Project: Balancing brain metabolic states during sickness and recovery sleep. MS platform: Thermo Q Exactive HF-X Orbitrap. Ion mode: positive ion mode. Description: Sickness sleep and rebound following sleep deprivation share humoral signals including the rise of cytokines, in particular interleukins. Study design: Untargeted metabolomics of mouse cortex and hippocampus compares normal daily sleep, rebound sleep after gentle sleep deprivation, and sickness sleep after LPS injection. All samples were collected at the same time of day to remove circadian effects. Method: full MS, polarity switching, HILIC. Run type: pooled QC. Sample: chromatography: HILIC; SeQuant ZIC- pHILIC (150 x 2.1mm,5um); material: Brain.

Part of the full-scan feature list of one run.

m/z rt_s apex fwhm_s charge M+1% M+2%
148.0869 231 2.6e5 11 - - -
239.1388 232 4.1e6 63 - - -
159.0764 232 2.9e5 21 - - -
141.0658 233 5.2e6 7 1 6 2
139.0501 233 1.8e6 13 1 7 -
268.0661 233 6.8e5 13 1 21 -
572.4877 233 2.8e5 110 - - -
269.1012 235 3.9e6 6 - - -
268.1388 235 1.5e6 6 1 14 -
85.0760 236 4.3e6 6 - - -
67.0247 236 4.2e6 9 - - -
99.0552 236 1.5e6 7 - - -
103.0865 236 1.0e6 6 - - -
76.0393 236 6.4e5 9 - - -
81.0447 236 6.2e5 7 - - -
101.0345 236 4.6e5 6 - - -
136.0747 237 4.5e5 7 - - -
419.1306 237 3.6e5 15 - - -
136.0571 237 2.6e5 13 - - -
268.0938 238 2.9e6 17 - - -
268.0917 238 1.0e6 12 - - -
95.0603 238 9.3e5 19 - - -
111.0916 238 4.8e5 4 - - -
191.0854 238 3.3e5 63 - - -
115.0867 238 2.9e5 7 - - -
136.0493 239 5.7e5 6 - - -
67.2754 239 5.2e5 8 - - -
219.1742 239 4.2e5 265 - - -
99.0804 239 2.7e5 15 - - -
141.0658 240 4.2e6 9 - - -
268.1195 240 5.4e5 8 - - -
168.0688 240 4.8e5 28 - - -
268.1347 240 4.5e5 8 - - -
186.1488 240 3.4e5 124 - - -
610.1835 240 2.5e5 29 - - -
119.0352 241 8.4e5 8 - - -
136.0584 241 6.9e5 9 - - -
136.0579 241 4.7e5 16 - - -
266.8321 241 4.4e5 11 - - -
67.0248 242 5.2e6 17 - - -
194.0844 242 5.0e6 9 - - -
67.0253 242 4.0e6 16 - - -
294.1001 242 1.4e6 17 - - -
172.2059 242 7.3e5 22 - - -
272.0963 242 6.8e5 11 2 28 -
461.1806 242 6.2e5 20 - - -
212.1008 242 5.3e5 78 - - -
67.2761 242 4.6e5 11 - - -
543.1859 242 4.4e5 11 - - -
269.3845 242 4.3e5 9 - - -
180.1593 242 4.2e5 331 - - -
389.0913 242 3.5e5 22 - - -
178.0716 242 2.9e5 13 - - -
383.2171 242 2.7e5 67 - - -
135.1015 244 3.6e6 22 - - -
137.0587 244 1.8e6 18 - - -
304.2478 244 1.6e6 349 - - -
372.0772 244 1.0e6 22 1 11 -
67.2756 244 5.7e5 16 - - -
212.0888 244 4.9e5 8 - - -
293.1038 244 3.6e5 15 - - -
212.1197 244 3.5e5 47 - - -
320.2428 244 3.5e5 18 - - -
137.0457 244 2.6e5 13 - - -
199.1691 245 1.2e6 351 - - -
176.0553 245 1.1e6 257 - - -
268.0651 245 8.7e5 4 - - -
79.0212 245 5.3e5 44 - - -
139.1117 245 4.5e5 175 - - -
280.1620 245 3.7e5 80 - - -
169.1222 245 3.5e5 103 - - -
111.0803 245 3.4e5 53 - - -
208.1079 245 3.1e5 162 - - -
290.0857 245 2.6e5 12 - - -
268.0970 246 4.5e6 10 - - -
268.0955 246 4.4e6 15 - - -
390.0877 246 1.1e6 22 - - -
268.1169 246 1.0e6 18 - - -
268.0882 246 7.7e5 13 - - -
212.0892 246 5.3e5 34 - - -
118.0862 247 4.0e6 36 - - -
268.0690 247 2.5e6 18 1 12 -
168.1230 247 3.2e5 228 - - -
167.1066 247 2.7e5 114 - - -
136.0487 248 7.6e5 6 - - -
212.0703 248 3.6e5 25 - - -
136.0670 248 2.8e5 15 - - -
194.0845 249 4.8e6 43 - - -
136.0649 249 7.0e5 10 - - -
332.3306 249 4.2e5 36 - - -
213.0946 249 3.5e5 80 - - -
268.1134 250 2.0e6 5 1 16 -
268.1378 250 1.8e6 6 - - -
289.2481 250 3.0e5 16 - - -
268.0705 251 8.3e5 11 - - -
268.0655 251 5.9e5 11 - - -
146.9803 251 4.4e5 112 - - -
98.0712 253 3.2e6 5 - - -
112.0869 253 1.9e6 5 - - -
179.0926 253 6.8e5 12 - - -
137.0821 253 6.8e5 5 - - -
123.0664 253 6.6e5 9 - - -
165.0771 253 6.2e5 11 - - -
154.0974 253 5.5e5 8 - - -
141.0770 253 4.8e5 11 - - -
170.0924 253 4.2e5 9 - - -
149.0822 253 4.1e5 11 - - -
151.0979 253 3.6e5 14 - - -
136.0496 253 3.6e5 6 - - -
117.0658 253 3.5e5 11 - - -
164.0931 253 3.2e5 11 - - -
181.1082 253 3.0e5 10 - - -
139.0977 253 2.7e5 8 - - -
166.1437 253 2.7e5 108 - - -
175.0978 253 2.7e5 10 - - -
182.0923 253 2.6e5 10 - - -
218.1035 253 2.5e5 7 - - -
85.0760 254 2.3e6 6 - - -
103.0865 254 6.9e5 8 - - -
128.0818 254 3.6e5 12 - - -
114.0754 255 3.8e5 10 - - -
276.1801 255 3.7e5 17 - - -
212.1010 256 4.2e5 27 - - -
153.0770 256 2.6e5 12 - - -
152.1281 257 2.0e6 120 1 7 -
258.1696 257 9.8e5 11 1 18 -
101.0597 258 1.8e6 7 - - -
227.1249 258 2.6e5 12 - - -
317.0992 259 5.4e6 14 1 10 -
199.0365 259 6.7e5 17 - - -
420.1623 259 2.6e5 14 - - -
115.0631 260 6.6e5 12 - - -
212.0889 260 3.7e5 5 - - -
325.1536 260 3.3e5 14 - - -
368.1367 260 2.8e5 12 - - -
212.1212 262 2.6e5 25 - - -
85.0760 263 2.7e6 5 - - -
412.1627 263 1.2e6 19 1 16 -
123.1167 263 5.2e5 24 - - -
210.1143 263 4.4e5 9 - - -
76.0393 263 4.2e5 6 - - -
101.0346 263 2.8e5 7 - - -
119.0703 264 5.8e6 6 - - -
114.0684 264 5.0e5 8 - - -
114.0689 264 3.0e5 6 - - -
411.1664 264 2.9e5 14 - - -
219.1032 264 2.7e5 12 - - -
110.0713 265 5.7e6 5 - - -
122.0713 265 5.6e6 5 - - -
101.0709 265 4.9e6 5 - - -
113.0709 265 4.7e6 5 - - -
97.0760 265 4.6e6 5 - - -
136.0869 265 3.3e6 5 - - -
179.0927 265 2.8e6 5 - - -
152.0818 265 2.7e6 5 - - -
154.0976 265 2.4e6 5 - - -
163.0978 265 2.3e6 5 - - -
149.0822 265 2.2e6 6 - - -
126.0662 265 2.2e6 5 - - -
138.0662 265 2.0e6 5 - - -
84.0556 265 2.0e6 5 - - -
125.0821 265 1.9e6 5 - - -
123.0665 265 1.9e6 5 - - -
128.0818 265 1.9e6 7 - - -
155.0927 265 1.8e6 5 - - -
165.0771 265 1.7e6 6 - - -
127.0866 265 1.7e6 5 - - -
170.0924 265 1.6e6 5 - - -
99.0553 265 1.6e6 7 - - -
95.0604 265 1.6e6 5 - - -
141.0771 265 1.5e6 6 - - -
115.0865 265 1.5e6 5 - - -
156.0768 265 1.5e6 5 - - -
108.0556 265 1.5e6 8 - - -
111.0553 265 1.5e6 5 - - -
148.0869 265 1.2e6 5 - - -
202.1085 265 1.1e6 10 - - -
220.1182 265 1.1e6 9 - - -
217.1191 265 1.1e6 6 - - -
206.1030 265 1.1e6 5 - - -
109.0761 265 1.1e6 5 - - -
209.1033 265 1.0e6 6 - - -
195.0877 265 1.0e6 6 - - -
117.0658 265 9.3e5 5 - - -
131.0815 265 9.2e5 6 - - -
87.0553 265 9.1e5 5 - - -
150.0662 265 8.9e5 5 - - -
141.0658 265 8.9e5 5 - - -
178.1086 265 8.4e5 7 - - -
145.0972 265 8.1e5 6 - - -
103.0866 265 7.4e5 6 - - -
102.0661 265 7.4e5 5 - - -
100.0505 265 7.3e5 5 - - -
142.0612 265 7.0e5 8 - - -
168.0767 265 7.0e5 7 - - -
184.1080 265 6.9e5 3 - - -
129.0658 265 6.9e5 6 - - -
143.0815 265 5.9e5 6 - - -
203.1033 265 5.5e5 5 - - -
204.1238 265 4.9e5 7 - - -
100.0393 265 3.2e5 3 - - -
225.1344 265 2.6e5 8 - - -
198.0873 265 2.5e5 5 - - -
115.0501 265 2.5e5 7 - - -
73.0760 266 9.2e5 5 - - -
201.0927 266 2.7e5 11 - - -
254.1402 267 3.1e6 12 - - -
237.1137 267 1.9e6 14 - - -
340.1767 267 2.7e5 10 - - -
259.0956 268 3.9e5 11 - - -
167.0912 268 3.0e5 12 - - -
89.0596 269 7.7e5 22 - - -
253.1438 269 7.1e5 12 - - -
236.1173 269 5.0e5 12 - - -
159.0627 271 2.7e6 6 1 7 -
137.0940 271 9.0e5 4 - - -
446.1844 272 3.1e5 12 - - -
155.1106 273 2.1e6 19 - - -
137.0677 273 1.3e6 15 - - -
319.0956 273 8.9e5 12 - - -
447.1807 273 5.1e5 15 - - -
154.0918 273 3.4e5 13 - - -
137.0717 273 2.9e5 7 - - -
83.0603 274 3.7e6 8 - - -
159.0627 274 3.3e6 12 1 6 -
98.0712 274 2.1e6 6 - - -
110.0712 274 1.5e6 4 - - -
302.1253 274 1.1e6 15 - - -
122.0712 274 7.7e5 6 - - -
97.0760 274 6.9e5 4 - - -
583.2542 274 3.3e5 9 - - -
171.1127 275 5.8e6 36 - - -
303.1217 275 5.0e6 15 1 10 -
241.2034 275 2.9e6 26 2 30 -
423.1822 275 1.8e6 26 1 16 -
281.1464 275 4.5e5 16 - - -
187.1076 275 4.4e5 19 - - -
186.0932 275 3.1e5 24 - - -
160.0967 276 3.7e6 12 - - -
384.2029 276 3.4e6 25 1 16 -
159.0626 276 3.3e6 3 - - -
263.1293 276 3.1e6 19 - - -
228.2320 276 2.7e6 20 1 15 -
383.2066 276 1.0e6 22 - - -
245.1188 276 8.9e5 19 1 17 -
158.1175 276 8.5e5 25 - - -
215.1084 276 5.3e5 20 - - -
105.0739 276 5.3e5 41 - - -
451.2449 276 3.6e5 17 - - -
297.1700 277 1.5e6 19 - - -
120.0736 277 1.2e6 18 - - -
166.0723 277 1.1e6 13 - - -
112.0756 277 7.9e5 20 - - -
154.1095 277 5.7e5 6 - - -
130.0498 278 2.7e6 15 - - -
262.1330 278 6.6e5 22 - - -
442.2254 278 3.2e5 20 - - -
425.1988 280 1.5e6 19 1 18 -
154.1109 280 3.4e5 15 - - -
445.1642 280 3.3e5 28 - - -
156.1117 280 2.6e5 21 - - -
80.0494 281 1.2e6 24 - - -
102.0630 281 1.2e6 20 - - -
266.1231 281 3.6e5 19 - - -
264.1327 281 3.3e5 15 - - -
135.1015 282 3.6e6 13 - - -
82.0651 282 7.7e5 21 - - -
72.0524 282 3.4e5 20 - - -
161.1001 282 2.6e5 18 - - -
424.2025 283 9.3e5 17 - - -
304.2994 283 4.6e5 32 1 33 -
171.1127 284 5.8e6 27 - - -
218.1386 284 4.6e6 24 1 9 -
255.1435 284 2.3e6 19 1 11 -
528.2620 284 4.9e5 25 - - -
212.0891 284 3.5e5 29 - - -
446.2185 284 2.9e5 20 - - -
86.0600 285 1.3e6 112 - - -
85.0760 286 2.1e6 8 - - -
258.0808 286 7.3e5 33 - - -
103.0866 286 5.6e5 10 - - -
402.1400 286 2.8e5 12 - - -
135.1015 287 3.5e6 14 - - -
176.1134 287 3.3e6 9 - - -
182.1604 287 1.1e6 17 - - -
456.2457 287 3.2e5 16 - - -
197.1131 289 4.3e6 7 1 6 -
113.0345 289 3.6e6 12 1 4 -
267.0585 289 5.1e5 11 - - -
205.0990 289 3.1e5 7 - - -
245.0766 290 1.2e6 14 - - -
229.1545 290 5.5e5 28 - - -
85.0760 291 9.9e5 6 - - -
190.0822 291 2.7e5 15 - - -
130.0862 292 1.4e6 12 1 6 -
98.0713 293 2.9e6 5 - - -
112.0869 293 1.7e6 5 - - -
140.0818 293 1.0e6 11 - - -
110.0713 293 8.9e5 6 - - -
122.0712 293 8.1e5 6 - - -
97.0760 293 8.0e5 5 - - -
136.0869 293 4.6e5 5 - - -
179.0927 293 4.4e5 5 - - -
123.0664 293 4.1e5 7 - - -
149.0822 293 4.0e5 5 - - -
154.0975 293 3.4e5 12 - - -
128.0819 293 3.3e5 7 - - -
155.0927 293 3.1e5 6 - - -
170.0924 293 3.0e5 3 - - -
156.0767 293 2.6e5 6 - - -
193.1084 293 2.5e5 9 - - -
121.0821 295 4.8e5 8 - - -
102.0662 298 5.0e6 10 - - -
330.0593 298 2.3e6 38 - - -
122.0690 299 1.1e6 15 - - -
122.0753 300 1.5e6 16 - - -
175.1100 301 9.8e5 6 - - -
102.0661 303 5.1e6 9 1 4 -
159.0277 304 8.1e5 14 - - -
273.0838 304 5.5e5 14 - - -
240.1088 307 2.0e6 20 - - -
175.0016 307 4.4e5 12 - - -
137.0433 307 4.1e5 14 - - -
176.1081 307 2.9e5 15 - - -
111.0810 308 1.9e6 6 - - -
137.0489 308 6.6e5 15 - - -
137.0333 308 4.2e5 17 - - -
197.0781 308 3.8e5 17 - - -
303.1275 308 3.7e5 14 - - -
137.0416 308 2.7e5 8 - - -
176.1064 308 2.5e5 12 - - -
85.0760 309 3.7e6 5 - - -
112.0868 309 7.8e5 7 - - -
110.0712 309 6.1e5 8 - - -
122.0711 309 4.6e5 6 - - -
131.0491 309 4.4e5 18 - - -
125.0821 309 4.2e5 7 - - -
305.1887 309 2.5e5 14 - - -
103.0541 310 2.3e6 8 1 9 -
138.0428 310 7.5e5 19 - - -
139.0977 310 4.4e5 15 - - -
166.1033 310 3.9e5 15 - - -
312.1515 311 3.6e6 14 1 7 -
302.1243 311 2.8e6 14 - - -
176.1090 311 7.8e5 10 - - -
152.1075 311 5.9e5 15 - - -
175.1163 311 5.8e5 17 - - -
311.1482 311 2.5e5 12 - - -
118.0650 312 7.4e5 18 - - -
158.0899 312 4.7e5 17 - - -
178.1176 312 3.0e5 15 - - -
241.0792 312 2.6e5 35 - - -
111.0810 313 3.2e6 11 - - -
128.1013 313 2.1e6 9 1 13 -
140.0793 313 7.4e5 14 - - -
107.0491 313 5.1e5 16 - - -
126.0773 313 3.4e5 14 - - -
331.0626 313 2.9e5 35 - - -
387.2007 313 2.8e5 16 - - -
194.0845 315 4.4e6 10 - - -
114.0726 315 5.7e5 17 - - -
204.1229 317 2.4e6 7 - - -
129.1098 317 7.0e5 6 - - -
212.0890 317 5.1e5 12 - - -
144.0807 317 3.9e5 18 - - -
198.0872 317 3.4e5 41 - - -
125.0709 318 5.2e6 23 - - -
135.1015 318 3.8e6 16 - - -
189.0869 318 2.9e6 8 - - -
176.1170 318 5.3e5 19 - - -
176.1331 318 5.0e5 16 - - -
220.1007 318 2.8e5 28 - - -
414.2446 318 2.7e5 17 - - -
176.0936 319 4.2e5 17 - - -
383.3150 320 3.4e5 66 - - -
274.0917 320 2.7e5 28 - - -
301.1390 320 2.6e5 16 - - -
412.2025 320 2.5e5 15 - - -
517.4287 321 5.3e5 115 - - -
356.2871 321 2.6e5 46 - - -
130.0498 322 4.0e6 11 - - -
219.0974 322 3.7e6 27 - - -
152.1281 322 1.9e6 45 - - -
119.0702 324 8.2e5 40 - - -
83.0491 324 5.6e5 36 - - -
169.0842 324 2.9e5 10 - - -
118.0862 325 3.6e6 42 - - -
144.1019 325 9.4e5 24 - - -
254.1231 325 4.1e5 29 - - -
545.4599 325 3.2e5 72 - - -
184.0604 325 3.0e5 28 - - -
125.0709 326 4.9e6 24 - - -
85.0759 326 4.1e6 6 - - -
83.0603 326 2.0e6 27 - - -
103.0865 326 1.1e6 8 - - -
99.0552 326 8.3e5 18 - - -
76.0756 326 2.7e5 17 - - -
135.1015 327 3.7e6 16 - - -
237.0967 327 9.0e5 28 - - -
171.1127 328 5.6e6 23 - - -
